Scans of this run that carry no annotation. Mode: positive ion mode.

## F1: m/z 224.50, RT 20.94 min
(91.0556 | 18)
(93.0710 | 18)
(133.1024 | 20)
(135.1172 | 16)
(149.0237 | 98)
(149.0964 | 17)
(159.0659 | 18)
(163.1477 | 24)
(177.1275 | 19)
(203.1472 | 25)
(205.1595 | 100)
(217.1080 | 18)
(219.1797 | 21)
(220.1839 | 30)

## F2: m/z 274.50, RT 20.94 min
(57.0697 | 4)
(67.0547 | 2)
(81.0690 | 4)
(95.0854 | 3)
(121.0296 | 5)
(149.0236 | 100)
(150.0263 | 14)
(201.0470 | 2)
(205.0844 | 8)
(245.2272 | 2)
(254.2467 | 7)
(256.2981 | 6)
(263.2322 | 3)
(270.2807 | 4)

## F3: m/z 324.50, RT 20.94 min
(95.0853 | 40)
(147.0789 | 33)
(151.0949 | 59)
(253.2163 | 64)
(263.2383 | 54)
(277.2226 | 46)
(281.2459 | 40)
(285.2414 | 42)
(299.2614 | 45)
(304.2993 | 100)
(307.2339 | 50)
(312.3228 | 33)
(317.1183 | 47)
(319.2703 | 88)

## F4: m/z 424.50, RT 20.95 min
(277.2141 | 13)
(313.2688 | 14)
(359.2918 | 19)
(375.3023 | 12)
(377.3214 | 23)
(387.3112 | 24)
(389.3262 | 20)
(403.3232 | 12)
(405.3331 | 24)
(413.3041 | 100)
(414.3081 | 38)
(415.3447 | 24)
(419.3203 | 14)
(421.3450 | 12)

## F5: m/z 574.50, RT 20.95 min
(279.2318 | 71)
(519.4039 | 26)
(537.4156 | 20)
(550.6321 | 28)
(551.3679 | 26)
(555.3608 | 24)
(557.3725 | 52)
(558.3777 | 21)
(559.4736 | 100)
(560.4767 | 40)
(561.4866 | 62)
(562.4875 | 31)
(563.4373 | 29)
(571.3429 | 41)

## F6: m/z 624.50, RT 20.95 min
(355.0670 | 29)
(603.4227 | 26)
(605.4195 | 27)
(607.4402 | 43)
(609.4551 | 39)
(610.1830 | 48)
(611.1841 | 33)
(615.4407 | 55)
(616.4421 | 26)
(617.4536 | 68)
(618.4542 | 33)
(619.4788 | 100)
(620.4816 | 51)
(621.4602 | 36)

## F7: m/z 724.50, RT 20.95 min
(133.0840 | 5)
(184.0726 | 100)
(185.0751 | 9)
(503.3042 | 5)
(680.4451 | 6)
(701.5619 | 82)
(702.5585 | 65)
(703.5600 | 30)
(704.5515 | 9)
(706.5435 | 5)
(711.4768 | 8)
(714.5339 | 8)
(717.5705 | 7)
(718.5349 | 6)

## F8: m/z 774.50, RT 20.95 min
(184.0715 | 36)
(185.0745 | 9)
(737.4536 | 6)
(739.4553 | 3)
(756.5533 | 10)
(757.5615 | 6)
(758.5638 | 100)
(759.5688 | 66)
(760.5778 | 52)
(761.5831 | 24)
(762.5878 | 7)
(766.5701 | 3)
(767.4924 | 4)
(770.5735 | 4)

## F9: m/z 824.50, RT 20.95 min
(184.0730 | 54)
(804.5501 | 28)
(805.5512 | 17)
(806.5672 | 100)
(807.5726 | 52)
(808.5832 | 70)
(809.5854 | 37)
(810.5989 | 52)
(811.6133 | 35)
(812.6188 | 30)
(813.6260 | 13)
(820.5250 | 64)
(821.5308 | 34)
(822.5336 | 20)

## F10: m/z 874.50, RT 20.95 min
(599.5037 | 36)
(627.5380 | 39)
(796.5238 | 46)
(850.5750 | 70)
(851.5848 | 41)
(852.5786 | 38)
(853.5452 | 43)
(855.5362 | 100)
(856.5233 | 64)
(857.5408 | 45)
(859.5152 | 44)
(868.5912 | 44)
(869.5262 | 34)
(870.5536 | 57)

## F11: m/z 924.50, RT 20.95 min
(489.3505 | 30)
(627.5344 | 100)
(628.5366 | 26)
(797.5270 | 29)
(900.6016 | 36)
(903.5414 | 25)
(905.5814 | 34)
(909.5763 | 52)
(910.6150 | 29)
(912.6306 | 29)
(913.5397 | 29)
(914.6077 | 48)
(917.5854 | 28)
(922.6381 | 25)

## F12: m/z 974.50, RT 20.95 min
(487.3843 | 41)
(489.3521 | 70)
(503.3179 | 60)
(505.3381 | 66)
(509.3802 | 41)
(513.3322 | 38)
(527.3118 | 45)
(820.5356 | 41)
(957.5588 | 100)
(963.4792 | 41)
(964.7077 | 56)
(965.7046 | 67)
(966.6980 | 68)
(969.6151 | 58)

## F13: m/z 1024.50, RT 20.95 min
(525.3585 | 56)
(547.3295 | 100)
(548.3417 | 52)
(549.3398 | 49)
(563.3114 | 59)
(587.3222 | 51)
(1001.5937 | 64)
(1003.6067 | 62)
(1007.4830 | 79)
(1010.8797 | 66)
(1012.0541 | 50)
(1013.6078 | 81)
(1019.6832 | 67)
(1021.6364 | 65)

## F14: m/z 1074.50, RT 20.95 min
(547.3317 | 52)
(567.3270 | 45)
(593.3194 | 42)
(796.5313 | 90)
(798.5359 | 50)
(1052.7507 | 39)
(1057.8961 | 56)
(1061.5519 | 54)
(1065.6632 | 46)
(1065.7395 | 41)
(1066.7845 | 52)
(1067.6460 | 62)
(1069.6537 | 100)
(1070.7539 | 81)

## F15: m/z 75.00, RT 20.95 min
(53.0009 | 12)
(53.0389 | 5)
(54.0023 | 5)
(57.0697 | 3)
(58.8688 | 3)
(59.0493 | 100)
(60.0529 | 6)
(61.0286 | 13)
(61.0408 | 4)
(65.0389 | 5)
(69.0447 | 9)
(70.0644 | 5)
(72.0473 | 2)
(72.0790 | 3)

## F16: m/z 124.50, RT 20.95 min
(55.0545 | 15)
(58.0649 | 55)
(59.0485 | 100)
(59.0715 | 20)
(65.0378 | 37)
(73.0647 | 29)
(77.0374 | 20)
(91.0522 | 15)
(103.0517 | 14)
(108.0802 | 15)
(118.0847 | 99)
(121.0269 | 38)
(121.0897 | 17)
(122.0979 | 22)

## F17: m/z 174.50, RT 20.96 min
(73.0636 | 10)
(102.0898 | 9)
(105.0677 | 11)
(121.0273 | 10)
(130.0654 | 9)
(135.0426 | 12)
(135.1082 | 12)
(145.0883 | 16)
(149.0219 | 35)
(157.0867 | 9)
(158.0964 | 13)
(158.1526 | 100)
(162.1162 | 12)
(164.1340 | 10)

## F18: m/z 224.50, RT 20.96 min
(91.0556 | 16)
(93.0712 | 29)
(107.0870 | 19)
(119.0865 | 22)
(135.1176 | 18)
(149.0240 | 100)
(159.0665 | 19)
(163.1478 | 27)
(177.0561 | 21)
(205.1581 | 88)
(207.1662 | 19)
(217.1095 | 21)
(219.1767 | 26)
(220.1850 | 28)

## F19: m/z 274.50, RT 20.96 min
(57.0703 | 4)
(81.0704 | 5)
(95.0860 | 5)
(121.0295 | 3)
(133.1015 | 3)
(135.1164 | 3)
(149.0246 | 100)
(150.0276 | 11)
(205.0877 | 6)
(245.2260 | 4)
(254.2501 | 5)
(256.3033 | 7)
(263.2397 | 5)
(270.2839 | 3)

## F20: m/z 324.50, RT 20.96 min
(69.0701 | 32)
(133.0977 | 45)
(147.0823 | 58)
(149.1344 | 43)
(151.1010 | 38)
(199.1733 | 31)
(253.2174 | 100)
(263.2367 | 38)
(281.2468 | 46)
(285.2388 | 44)
(304.3018 | 96)
(317.1166 | 46)
(317.2718 | 33)
(319.2670 | 72)

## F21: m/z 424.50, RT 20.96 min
(185.1176 | 18)
(277.2182 | 13)
(359.2960 | 15)
(377.3264 | 24)
(387.3146 | 26)
(401.3060 | 14)
(403.3437 | 13)
(405.3315 | 25)
(407.3363 | 12)
(413.3052 | 100)
(414.3089 | 34)
(415.3341 | 34)
(419.3192 | 11)
(421.3443 | 14)

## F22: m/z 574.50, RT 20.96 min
(279.2320 | 63)
(550.6249 | 24)
(551.3669 | 30)
(555.3612 | 30)
(557.3688 | 51)
(558.3700 | 21)
(559.4667 | 100)
(560.4729 | 43)
(561.4806 | 65)
(562.4848 | 26)
(563.3162 | 21)
(564.4072 | 25)
(565.3885 | 24)
(571.3358 | 40)

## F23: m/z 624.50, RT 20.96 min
(355.0706 | 28)
(601.4741 | 24)
(605.4327 | 31)
(607.4418 | 41)
(609.4530 | 28)
(610.1846 | 43)
(611.1840 | 30)
(615.4389 | 59)
(616.4412 | 34)
(617.4570 | 61)
(618.4626 | 39)
(619.4783 | 100)
(620.4841 | 51)
(621.4702 | 30)

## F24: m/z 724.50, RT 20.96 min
(184.0732 | 100)
(185.0759 | 11)
(503.3058 | 6)
(701.5583 | 96)
(702.5557 | 66)
(703.5564 | 33)
(704.5556 | 10)
(705.5661 | 7)
(706.5378 | 8)
(711.4808 | 8)
(714.5317 | 9)
(715.5281 | 6)
(717.5602 | 9)
(718.5261 | 7)

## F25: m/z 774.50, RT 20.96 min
(184.0725 | 36)
(185.0759 | 9)
(737.4525 | 6)
(756.5524 | 9)
(757.5560 | 6)
(758.5668 | 100)
(759.5708 | 65)
(760.5792 | 55)
(761.5861 | 23)
(762.5903 | 6)
(767.4847 | 6)
(768.4935 | 3)
(769.5129 | 4)
(770.5504 | 5)

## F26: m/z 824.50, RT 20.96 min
(184.0732 | 52)
(804.5518 | 28)
(805.5464 | 17)
(806.5682 | 100)
(807.5698 | 58)
(808.5845 | 81)
(809.5856 | 44)
(810.5950 | 55)
(811.6230 | 42)
(812.6132 | 30)
(813.6049 | 16)
(820.5292 | 66)
(821.5286 | 36)
(822.5291 | 25)

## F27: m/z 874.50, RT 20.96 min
(599.5023 | 53)
(627.5402 | 42)
(796.5146 | 67)
(850.5811 | 45)
(851.5591 | 70)
(852.5536 | 41)
(854.4905 | 36)
(855.5377 | 100)
(856.5592 | 63)
(857.5490 | 35)
(859.5278 | 57)
(862.5953 | 47)
(868.5996 | 51)
(870.5712 | 73)

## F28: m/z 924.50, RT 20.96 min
(475.3440 | 22)
(627.5292 | 100)
(628.5342 | 40)
(796.5300 | 28)
(901.5097 | 27)
(902.5521 | 49)
(904.5985 | 22)
(907.5217 | 31)
(908.2432 | 18)
(909.5613 | 30)
(910.5446 | 24)
(911.5441 | 22)
(912.6233 | 28)
(915.5790 | 24)

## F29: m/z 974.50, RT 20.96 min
(489.3609 | 70)
(509.3836 | 59)
(525.3495 | 65)
(527.3280 | 100)
(531.3553 | 88)
(820.5084 | 58)
(953.6824 | 68)
(958.5377 | 58)
(964.7229 | 99)
(965.4812 | 67)
(965.7238 | 97)
(967.4841 | 82)
(967.7197 | 58)
(971.5323 | 64)

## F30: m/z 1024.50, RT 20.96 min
(525.3445 | 82)
(547.3383 | 100)
(548.3419 | 41)
(563.3118 | 53)
(587.3112 | 42)
(796.5398 | 36)
(1004.6714 | 58)
(1007.6597 | 55)
(1009.6535 | 48)
(1010.7413 | 45)
(1015.6947 | 37)
(1016.6497 | 52)
(1021.6010 | 69)
(1022.6265 | 37)

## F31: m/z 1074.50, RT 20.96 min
(563.3271 | 60)
(571.3251 | 68)
(585.2882 | 64)
(796.5224 | 98)
(1052.7377 | 63)
(1053.6942 | 98)
(1057.6925 | 66)
(1063.7216 | 76)
(1064.6239 | 73)
(1064.8416 | 70)
(1066.6705 | 63)
(1067.6696 | 100)
(1069.6366 | 90)
(1071.6682 | 67)

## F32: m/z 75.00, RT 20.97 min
(51.0237 | 3)
(53.0013 | 16)
(53.0369 | 7)
(54.0060 | 4)
(55.0556 | 3)
(58.0650 | 3)
(59.0485 | 100)
(60.0491 | 8)
(60.0820 | 4)
(61.0265 | 15)
(65.0375 | 5)
(69.0426 | 16)
(70.0633 | 6)

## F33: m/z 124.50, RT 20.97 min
(58.0654 | 25)
(59.0485 | 100)
(59.0722 | 22)
(65.0382 | 33)
(73.0646 | 19)
(77.0392 | 20)
(91.0543 | 19)
(107.0716 | 14)
(108.0788 | 17)
(118.0857 | 89)
(119.0884 | 15)
(120.0776 | 15)
(121.0287 | 27)
(122.0952 | 34)

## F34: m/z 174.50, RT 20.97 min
(73.0636 | 11)
(77.0399 | 15)
(91.0545 | 21)
(93.0639 | 12)
(102.0899 | 16)
(135.0425 | 14)
(135.1191 | 14)
(149.0239 | 37)
(157.0941 | 11)
(158.1551 | 100)
(159.1577 | 17)
(162.1160 | 15)
(163.1235 | 14)
(170.0957 | 16)

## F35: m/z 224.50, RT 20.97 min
(91.0556 | 18)
(95.0863 | 17)
(105.0719 | 18)
(107.0879 | 17)
(119.0873 | 24)
(131.0863 | 17)
(145.1025 | 21)
(149.0241 | 100)
(159.0696 | 18)
(177.1255 | 27)
(205.1607 | 80)
(217.1086 | 21)
(219.1776 | 21)
(220.1849 | 23)

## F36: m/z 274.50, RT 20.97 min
(57.0698 | 4)
(67.0533 | 3)
(81.0698 | 4)
(95.0848 | 4)
(121.0274 | 4)
(133.0972 | 4)
(135.1147 | 3)
(149.0232 | 100)
(150.0253 | 16)
(205.0875 | 7)
(254.2483 | 6)
(256.2972 | 6)
(263.2377 | 5)
(270.2781 | 3)

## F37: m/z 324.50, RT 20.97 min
(91.0526 | 40)
(95.0848 | 45)
(109.0992 | 46)
(112.8950 | 41)
(135.1163 | 38)
(151.0976 | 42)
(245.2224 | 41)
(253.2149 | 99)
(263.2325 | 48)
(299.2558 | 64)
(304.2940 | 100)
(307.2206 | 44)
(317.1138 | 50)
(319.2759 | 90)

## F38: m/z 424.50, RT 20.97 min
(277.2152 | 12)
(359.2951 | 16)
(377.3192 | 24)
(387.3165 | 25)
(389.3315 | 17)
(391.3459 | 15)
(401.3110 | 14)
(403.3203 | 18)
(405.3351 | 29)
(413.3052 | 100)
(414.3082 | 55)
(415.3505 | 37)
(419.3138 | 16)
(421.3426 | 13)

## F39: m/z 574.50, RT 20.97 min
(279.2307 | 63)
(519.4023 | 28)
(545.4885 | 25)
(550.6204 | 25)
(551.3616 | 27)
(555.3576 | 25)
(557.3699 | 54)
(559.4664 | 100)
(560.4722 | 38)
(561.4829 | 65)
(562.4852 | 47)
(563.3217 | 23)
(563.4146 | 29)
(571.3339 | 35)

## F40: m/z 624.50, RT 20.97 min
(281.2433 | 28)
(355.0662 | 38)
(605.4099 | 45)
(607.4370 | 47)
(609.4449 | 39)
(610.1810 | 55)
(611.1801 | 32)
(615.4355 | 61)
(616.4308 | 31)
(617.4507 | 80)
(618.4571 | 43)
(619.4807 | 100)
(620.4805 | 48)
(621.4128 | 26)

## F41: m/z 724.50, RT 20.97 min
(184.0737 | 100)
(185.0769 | 11)
(503.3094 | 6)
(701.5617 | 91)
(702.5529 | 82)
(703.5566 | 30)
(704.5464 | 11)
(706.5399 | 8)
(707.5407 | 7)
(711.5021 | 11)
(715.5527 | 6)
(716.5256 | 7)
(718.5616 | 7)
(722.5269 | 7)

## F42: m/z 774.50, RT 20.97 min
(184.0720 | 38)
(185.0755 | 8)
(737.4487 | 6)
(739.4577 | 3)
(756.5527 | 9)
(757.5504 | 7)
(758.5649 | 100)
(759.5706 | 66)
(760.5779 | 56)
(761.5845 | 21)
(762.5850 | 6)
(766.5631 | 3)
(767.4877 | 5)
(768.5362 | 4)

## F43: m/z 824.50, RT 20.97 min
(184.0726 | 57)
(804.5516 | 31)
(805.5494 | 19)
(806.5662 | 100)
(807.5693 | 55)
(808.5809 | 79)
(809.5865 | 37)
(810.5967 | 54)
(811.6295 | 34)
(812.6169 | 34)
(813.6141 | 14)
(820.5264 | 70)
(821.5275 | 40)
(822.5355 | 28)

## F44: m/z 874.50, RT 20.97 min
(599.5065 | 64)
(627.5392 | 51)
(796.5186 | 42)
(797.5115 | 35)
(850.5649 | 53)
(852.5195 | 33)
(854.5577 | 42)
(855.5441 | 84)
(856.5376 | 100)
(858.5750 | 49)
(859.5207 | 51)
(864.5646 | 37)
(870.5607 | 40)
(872.5186 | 40)

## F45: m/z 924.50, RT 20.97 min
(627.5315 | 100)
(628.5449 | 40)
(796.5115 | 47)
(901.5962 | 32)
(902.5439 | 49)
(906.5160 | 34)
(907.2590 | 40)
(912.5986 | 61)
(913.6257 | 32)
(920.4597 | 42)
(921.5312 | 33)
(921.9917 | 40)
(922.4966 | 35)
(922.6534 | 40)

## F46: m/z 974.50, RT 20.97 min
(489.3586 | 41)
(491.3093 | 37)
(509.3743 | 81)
(525.3531 | 54)
(531.3572 | 71)
(533.3791 | 36)
(547.3327 | 36)
(956.6472 | 43)
(959.6135 | 46)
(964.7024 | 100)
(965.7383 | 58)
(966.7048 | 58)
(967.5729 | 42)
(972.5954 | 39)

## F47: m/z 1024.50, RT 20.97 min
(509.3846 | 55)
(525.3513 | 82)
(547.3333 | 85)
(549.3489 | 45)
(557.3762 | 49)
(563.3149 | 88)
(1000.6454 | 100)
(1003.6398 | 46)
(1005.5830 | 50)
(1006.6516 | 61)
(1009.6508 | 54)
(1017.6237 | 50)
(1020.4013 | 66)
(1021.6334 | 64)

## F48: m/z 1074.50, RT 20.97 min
(547.3250 | 63)
(619.4800 | 58)
(796.5112 | 84)
(797.5309 | 89)
(820.5199 | 56)
(1053.6675 | 94)
(1054.6812 | 71)
(1058.7078 | 100)
(1064.7246 | 88)
(1066.6996 | 65)
(1067.6324 | 53)
(1068.6514 | 52)
(1071.3815 | 55)
(1072.7948 | 77)

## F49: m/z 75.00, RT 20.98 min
(51.0245 | 2)
(53.0028 | 16)
(53.0371 | 5)
(58.0278 | 4)
(58.0665 | 3)
(59.0295 | 2)
(59.0503 | 100)
(60.0516 | 9)
(61.0297 | 9)
(65.0380 | 5)
(69.0456 | 10)
(70.0646 | 5)
(72.0463 | 2)
(72.0849 | 2)

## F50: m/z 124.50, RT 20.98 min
(58.0661 | 38)
(59.0487 | 89)
(65.0389 | 38)
(72.0817 | 35)
(73.0648 | 48)
(77.0387 | 21)
(79.0547 | 20)
(91.0520 | 19)
(93.0565 | 19)
(107.0702 | 21)
(108.0782 | 21)
(118.0871 | 100)
(121.0267 | 25)
(122.0957 | 31)

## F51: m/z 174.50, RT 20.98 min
(79.0563 | 14)
(102.0923 | 17)
(105.0702 | 13)
(117.0624 | 11)
(130.0669 | 11)
(135.0459 | 12)
(149.0269 | 39)
(152.1437 | 18)
(157.0856 | 13)
(158.0993 | 16)
(158.1556 | 100)
(162.1156 | 15)
(163.0426 | 16)
(170.0972 | 15)

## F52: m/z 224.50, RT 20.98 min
(93.0702 | 23)
(95.0848 | 21)
(119.0859 | 24)
(133.1010 | 20)
(135.1164 | 19)
(143.0841 | 23)
(149.0247 | 100)
(159.0665 | 23)
(163.1515 | 21)
(205.1595 | 82)
(207.1685 | 20)
(217.1082 | 27)
(219.1783 | 23)
(220.1827 | 26)

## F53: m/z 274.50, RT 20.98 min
(57.0694 | 5)
(67.0528 | 3)
(81.0687 | 4)
(95.0841 | 4)
(121.0266 | 4)
(149.0216 | 100)
(150.0252 | 16)
(205.0836 | 6)
(245.2253 | 4)
(251.1973 | 3)
(254.2469 | 5)
(256.3001 | 6)
(263.2357 | 4)
(270.2787 | 5)

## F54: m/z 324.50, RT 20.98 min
(133.0931 | 51)
(147.0799 | 37)
(151.0951 | 40)
(225.2129 | 37)
(245.2263 | 37)
(253.2138 | 100)
(263.2346 | 36)
(281.2460 | 38)
(285.2360 | 54)
(299.2552 | 40)
(304.2987 | 78)
(307.2441 | 49)
(317.1125 | 41)
(319.2725 | 85)

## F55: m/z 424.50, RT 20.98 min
(185.0820 | 18)
(277.2163 | 14)
(377.3189 | 19)
(387.3160 | 30)
(389.3339 | 23)
(391.3471 | 14)
(401.3239 | 14)
(403.3331 | 17)
(405.3334 | 28)
(407.3345 | 15)
(413.3051 | 100)
(414.3075 | 45)
(415.3468 | 34)
(419.3264 | 13)

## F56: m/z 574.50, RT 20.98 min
(279.2320 | 69)
(535.3976 | 25)
(545.4909 | 28)
(551.3637 | 49)
(555.3710 | 38)
(557.3713 | 50)
(558.3688 | 27)
(559.4705 | 100)
(560.4717 | 44)
(561.4881 | 78)
(562.4876 | 40)
(563.3121 | 29)
(563.4232 | 27)
(571.3383 | 38)

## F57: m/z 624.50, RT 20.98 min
(355.0700 | 30)
(601.4573 | 31)
(603.4716 | 35)
(605.4246 | 26)
(607.4459 | 39)
(609.4564 | 44)
(610.1855 | 46)
(611.1871 | 29)
(615.4426 | 64)
(617.4539 | 85)
(618.4698 | 31)
(619.4803 | 100)
(620.4788 | 37)
(621.4531 | 39)

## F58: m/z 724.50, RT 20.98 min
(184.0725 | 100)
(185.0755 | 11)
(503.3044 | 8)
(680.4415 | 8)
(701.3878 | 6)
(701.5577 | 87)
(702.5508 | 63)
(703.5533 | 32)
(707.4911 | 7)
(711.4788 | 7)
(714.5209 | 7)
(717.5738 | 6)
(718.5558 | 6)
(720.5632 | 6)

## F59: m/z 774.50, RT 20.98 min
(184.0719 | 37)
(185.0747 | 7)
(737.4485 | 6)
(738.4467 | 3)
(756.5519 | 9)
(757.5613 | 6)
(758.5657 | 100)
(759.5706 | 67)
(760.5800 | 53)
(761.5859 | 22)
(762.5901 | 6)
(767.4925 | 7)
(769.5604 | 4)
(770.5518 | 5)

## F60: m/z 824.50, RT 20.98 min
(184.0722 | 52)
(761.4424 | 14)
(804.5494 | 28)
(805.5468 | 15)
(806.5682 | 100)
(807.5701 | 55)
(808.5793 | 73)
(809.5843 | 38)
(810.5950 | 58)
(811.6108 | 40)
(812.6188 | 33)
(820.5245 | 69)
(821.5300 | 39)
(822.5379 | 22)

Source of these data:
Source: Homo sapiens
Acquired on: TripleTOF 5600+
Sample: method: SWATH positive mode; material: serum; clinical group: NASH without carcinoma
Data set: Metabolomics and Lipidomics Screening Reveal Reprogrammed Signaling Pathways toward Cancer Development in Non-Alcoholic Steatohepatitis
